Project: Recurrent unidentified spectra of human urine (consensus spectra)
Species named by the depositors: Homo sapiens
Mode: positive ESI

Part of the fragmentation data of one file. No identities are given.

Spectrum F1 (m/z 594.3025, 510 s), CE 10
  60.0198	9
  115.9575	14
  211.0186	14
  222.9741	10
  250.8681	16
  331.3093	16
  333.1627	15
  344.1720	16
  365.1434	15
  374.9250	16
  388.7072	14
  439.0556	17
  504.3295	15
  514.0870	23
  515.1121	36
  521.1819	16
  591.9561	14
  594.3020	999

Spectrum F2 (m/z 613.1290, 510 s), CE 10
  65.9686	27
  80.1054	30
  145.1893	31
  152.0412	26
  154.0058	28
  227.1430	24
  237.2259	30
  255.2148	25
  287.1011	28
  298.0994	30
  349.1513	29
  389.9268	29
  419.1093	27
  419.6907	28
  432.1086	850
  474.1871	25
  516.2787	28
  613.1285	999

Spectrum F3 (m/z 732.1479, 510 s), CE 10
  220.0368	13
  359.0625	97
  396.0698	12
  430.0456	17
  472.0286	11
  538.1046	12
  546.0576	16
  556.1146	445
  557.1174	55
  572.0482	16
  588.0697	29
  606.0180	100
  606.0780	60
  607.0215	19
  732.1478	999

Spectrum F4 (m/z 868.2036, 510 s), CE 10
  114.0646	20
  265.1183	62
  287.1006	23
  397.2005	21
  524.1356	75
  567.1769	999
  573.5804	20
  604.0906	289
  868.2064	29

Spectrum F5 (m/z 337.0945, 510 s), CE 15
  61.0396	17
  88.9471	8
  161.0210	14
  161.0708	26
  162.0554	9
  199.0215	22
  223.1454	8
  252.0432	24
  275.0028	13
  277.0166	12
  293.0685	24
  295.0269	30
  295.9962	15
  296.0321	12
  319.0410	10
  337.0945	999

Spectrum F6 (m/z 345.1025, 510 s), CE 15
  62.0601	18
  169.0840	18
  187.0080	180
  213.0241	100
  257.0501	254
  260.0787	36
  265.0154	16
  283.0556	17
  283.1748	44
  284.1783	75
  301.0648	32
  301.0769	25
  301.1076	29
  302.9839	78
  322.0799	23
  327.0453	56
  327.0880	29
  345.1021	999

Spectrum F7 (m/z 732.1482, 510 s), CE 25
  243.0508	70
  257.0303	142
  272.0236	88
  275.0407	70
  299.0410	999
  317.0517	228
  324.0189	104
  350.0345	131
  352.0137	277
  359.0625	376
  362.0707	61
  370.0245	177
  380.0817	303
  394.0241	65
  412.0353	239
  430.0458	523
  486.0356	85
  556.1143	100

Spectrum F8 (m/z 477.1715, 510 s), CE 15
  61.0398	46
  223.0963	999
  241.1068	56

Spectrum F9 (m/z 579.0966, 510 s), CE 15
  65.8985	23
  121.9168	21
  155.0834	21
  188.1891	23
  249.7206	21
  259.0760	38
  302.1925	24
  303.0666	92
  321.0761	177
  325.9435	23
  339.0871	41
  380.6683	23
  385.7181	23
  499.1398	999
  503.6606	23
  553.0952	25
  553.8087	22
  579.0967	663

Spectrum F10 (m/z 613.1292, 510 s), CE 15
  68.0918	32
  219.7825	30
  236.7648	32
  259.0754	37
  271.0533	32
  275.3422	35
  321.0771	38
  329.2228	30
  354.9771	80
  376.7127	31
  384.8283	28
  388.1183	33
  402.1565	28
  432.1084	999
  468.1271	32
  533.0396	175
  541.7485	28
  613.1273	189

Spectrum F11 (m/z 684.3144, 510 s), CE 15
  140.8707	21
  227.2590	21
  287.0995	36
  289.9994	22
  382.1006	21
  420.2022	999
  469.0207	21

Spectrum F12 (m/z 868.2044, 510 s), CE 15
  196.9925	40
  221.2221	37
  265.1187	40
  285.8737	41
  287.1004	157
  442.8969	44
  523.1869	45
  524.1337	206
  529.0602	62
  554.4768	40
  567.1771	999
  604.0919	369
  634.6980	40
  656.1381	41
  683.0850	38
  683.3834	40
  735.5320	40
  754.7068	47
